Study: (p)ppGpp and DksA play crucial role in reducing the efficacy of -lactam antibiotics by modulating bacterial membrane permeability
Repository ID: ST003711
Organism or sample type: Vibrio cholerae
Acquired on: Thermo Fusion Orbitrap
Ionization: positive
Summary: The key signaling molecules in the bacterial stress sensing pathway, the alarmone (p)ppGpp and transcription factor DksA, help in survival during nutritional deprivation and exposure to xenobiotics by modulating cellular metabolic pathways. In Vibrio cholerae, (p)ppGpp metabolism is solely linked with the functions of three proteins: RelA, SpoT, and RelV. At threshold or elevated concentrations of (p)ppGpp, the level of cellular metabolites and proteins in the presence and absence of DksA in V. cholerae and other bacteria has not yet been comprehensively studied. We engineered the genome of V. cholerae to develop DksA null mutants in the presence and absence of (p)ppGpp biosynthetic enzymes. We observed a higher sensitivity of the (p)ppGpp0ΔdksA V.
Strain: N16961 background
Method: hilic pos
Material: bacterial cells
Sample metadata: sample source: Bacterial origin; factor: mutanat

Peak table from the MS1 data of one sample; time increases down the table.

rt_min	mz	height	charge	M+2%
15.48	196.9524	1.2e4	-	-
15.48	584.6093	4.9e3	-	-
15.48	253.2162	4.5e3	-	-
15.54	320.2796	4.6e3	-	-
15.60	300.8117	4.3e3	-	-
15.63	274.2459	5.7e3	-	-
15.63	362.7145	5.4e3	-	-
15.63	116.9860	4.8e3	-	-
15.63	87.0442	4.4e3	-	-
15.66	221.1536	6.0e3	-	-
15.66	360.7171	4.3e3	-	-
15.69	276.2533	8.6e3	-	-
15.69	276.8316	5.4e3	-	-
15.69	217.2163	4.3e3	-	-
15.72	132.0656	7.6e3	-	-
15.75	163.1329	5.8e4	-	-
15.81	180.1594	8.5e3	-	-
15.81	124.0244	7.0e3	-	-
15.81	368.8621	4.3e3	-	-
15.83	546.6533	5.5e3	-	-
15.83	134.0635	5.2e3	-	-
15.89	584.6096	5.4e3	-	-
15.92	126.0550	4.6e3	-	-
15.95	424.6968	4.9e3	-	-
15.98	175.1329	8.7e3	-	-
15.98	263.2492	6.5e3	-	-
15.98	102.0551	4.7e3	-	-
16.01	149.0234	3.9e4	-	-
16.01	195.1228	1.0e4	-	-
16.01	248.7813	4.9e3	-	-
16.01	98.0714	4.6e3	-	-
16.01	294.2914	4.5e3	-	-
16.01	570.6797	4.4e3	-	-
16.04	128.0707	6.6e3	-	-
16.04	83.0857	5.7e3	-	-
16.04	211.1693	5.5e3	-	-
16.07	125.0962	5.8e3	-	-
16.07	280.2759	4.3e3	-	-
16.10	176.0231	1.0e4	-	-
16.10	116.0166	9.6e3	-	-
16.10	308.7717	5.5e3	-	-
16.13	139.0503	8.1e3	-	-
16.16	263.2489	5.6e3	-	-
16.16	115.0885	5.0e3	-	-
16.16	104.0788	4.3e3	-	-
16.19	318.8427	5.3e3	-	-
16.19	412.6207	5.2e3	-	-
16.19	366.7307	4.6e3	-	-
16.19	179.1278	4.5e3	-	-
16.22	195.1228	9.4e3	-	-
16.22	113.0710	4.9e3	-	-
16.22	326.8515	4.8e3	-	-
16.22	572.6773	4.5e3	-	-
16.25	141.1638	1.7e4	-	-
16.25	434.7466	6.0e3	-	-
16.25	470.5793	4.3e3	-	-
16.28	200.0230	5.5e4	-	-
16.28	263.2491	8.3e3	-	-
16.31	115.0948	4.7e4	-	-
16.31	158.0125	4.3e4	-	-
16.31	457.2716	6.1e3	-	-
16.34	122.0894	6.5e3	-	-
16.37	85.1013	2.3e4	-	-
16.37	107.0704	1.8e4	-	-
16.37	314.7876	7.1e3	-	-
16.37	227.2005	6.6e3	-	-
16.40	177.1121	4.3e3	-	-
16.43	122.0813	5.6e4	1	-
16.45	483.0760	1.5e4	-	-
16.45	134.0812	6.2e3	-	-
16.45	223.1693	4.4e3	-	-
16.48	127.1231	5.1e3	-	-
16.51	199.0390	1.1e4	-	-
16.51	284.7795	4.4e3	-	-
16.57	111.1169	1.3e4	-	-
16.60	158.9965	9.0e3	-	-
16.60	172.1526	5.5e3	-	-
16.60	289.1412	4.8e3	-	-
16.60	243.2319	4.4e3	-	-
16.63	241.2163	8.9e3	-	-
16.66	421.3222	7.0e3	-	-
16.69	195.1228	9.3e3	-	-
16.69	252.9189	4.4e3	-	-
16.72	84.0445	4.8e3	-	-
16.72	584.6093	4.5e3	-	-
16.75	83.0605	4.8e3	-	-
16.78	259.2129	2.8e4	1	-
16.78	263.2492	8.4e3	-	-
16.78	484.0762	5.6e3	-	-
16.78	374.6860	5.0e3	-	-
16.78	351.3300	4.3e3	-	-
16.81	239.1490	4.7e3	-	-
16.84	94.9297	3.6e4	-	-
16.84	305.2516	1.5e4	-	-
16.84	294.2913	4.3e3	-	-
16.84	612.1825	4.3e3	-	-
16.87	217.1071	1.4e4	-	-
16.87	146.0812	7.4e3	-	-
16.87	171.1016	5.0e3	-	-
16.87	284.7795	4.4e3	-	-
16.90	297.1688	4.4e4	-	-
16.90	217.1798	4.5e3	-	-
16.96	127.1231	4.7e3	-	-
17.02	205.0859	1.9e4	1	-
17.02	298.1721	7.1e3	-	-
17.02	466.1489	6.1e3	-	-
17.02	468.5818	4.9e3	-	-
17.05	98.9755	1.4e4	-	-
17.05	278.9518	1.2e4	-	-
17.07	320.2796	5.2e3	-	-
17.07	366.7250	4.6e3	-	-
17.13	294.9294	1.8e4	-	-
17.13	159.1128	8.6e3	-	-
17.13	457.2716	5.7e3	-	-
17.13	298.2208	5.4e3	-	-
17.19	538.1627	4.3e3	-	-
17.22	348.3110	5.7e3	-	-
17.22	286.7767	4.7e3	-	-
17.22	280.2758	4.4e3	-	-
17.28	142.0350	1.2e4	-	-
17.28	467.1406	5.5e3	-	-
17.28	153.0911	4.8e3	-	-
17.28	227.1755	4.4e3	-	-
17.31	75.0918	2.5e4	-	-
17.31	263.2493	8.9e3	-	-
17.34	213.1849	6.0e3	-	-
17.34	332.8110	5.8e3	-	-
17.37	416.2150	5.0e3	-	-
17.40	283.2632	5.1e3	-	-
17.43	103.0755	6.0e4	-	-
17.43	160.0455	6.1e3	-	-
17.43	276.2534	5.7e3	-	-
17.43	412.6207	5.1e3	-	-
17.52	215.1642	7.5e3	-	-
17.52	372.7462	5.6e3	-	-
17.52	174.1125	4.6e3	-	-
17.52	546.6533	4.5e3	-	-
17.55	429.0888	8.3e3	-	-
17.55	394.3470	5.2e3	-	-
17.55	137.1074	4.5e3	-	-
17.61	136.0216	2.3e4	-	-
17.61	209.1536	5.1e3	-	-
17.64	272.2585	6.3e3	-	-
17.64	248.7814	5.0e3	-	-
17.67	149.0234	4.1e4	-	-
17.67	156.1496	8.4e3	-	-
17.67	195.1228	8.1e3	-	-
17.67	256.1908	5.0e3	-	-
17.67	188.1281	4.4e3	-	-
17.70	294.2914	4.7e3	-	-
17.70	360.7092	4.3e3	-	-
17.72	446.1194	2.7e4	-	-
17.72	151.0965	1.3e4	-	-
17.72	157.0860	4.5e3	-	-
17.75	447.1166	2.3e4	-	-
17.75	143.0816	4.3e3	-	-
17.75	366.7308	4.2e3	-	-
17.78	96.9279	8.5e3	-	-
17.81	112.0758	7.3e3	-	-
17.81	155.1431	6.2e3	-	-
17.81	172.1444	5.3e3	-	-
17.81	252.9189	4.2e3	-	-
17.84	157.1336	9.2e3	-	-
17.84	468.5819	4.3e3	-	-
17.87	218.0336	1.2e4	-	-
17.87	201.0264	5.6e3	-	-
17.87	162.0762	4.3e3	-	-
17.90	152.1282	9.0e3	-	-
17.90	482.6557	4.6e3	-	-
17.90	186.0430	4.5e3	-	-
17.93	458.6290	4.8e3	-	-
17.96	227.1755	5.4e3	-	-
17.96	173.1285	5.2e3	-	-
17.96	546.6534	4.8e3	-	-
17.99	100.0758	1.4e4	-	-
17.99	288.2250	1.1e4	-	-
17.99	256.2635	7.7e3	-	-
17.99	83.0605	5.2e3	-	-
17.99	116.9860	4.7e3	-	-
17.99	102.0551	4.5e3	-	-
18.02	195.1227	9.5e3	-	-
18.02	118.0686	5.6e3	-	-
18.02	211.1693	4.9e3	-	-
18.05	177.0071	1.3e4	-	-
18.05	331.2844	5.3e3	-	-
18.05	141.0053	5.1e3	-	-
18.05	190.1074	4.7e3	-	-
18.08	287.2217	5.5e4	-	-
18.08	175.1572	1.2e4	-	-
18.08	219.0176	9.4e3	-	-
18.08	217.2163	7.8e3	-	-
18.08	345.0871	5.3e3	-	-
18.11	111.1169	1.7e4	-	-
18.11	169.1223	7.1e3	-	-
18.11	197.1536	7.0e3	-	-
18.11	114.0663	5.9e3	-	-
18.14	420.3191	3.4e4	-	-
18.14	115.0755	8.5e3	-	-
18.14	138.9195	6.2e3	-	-
18.14	219.1744	5.8e3	-	-
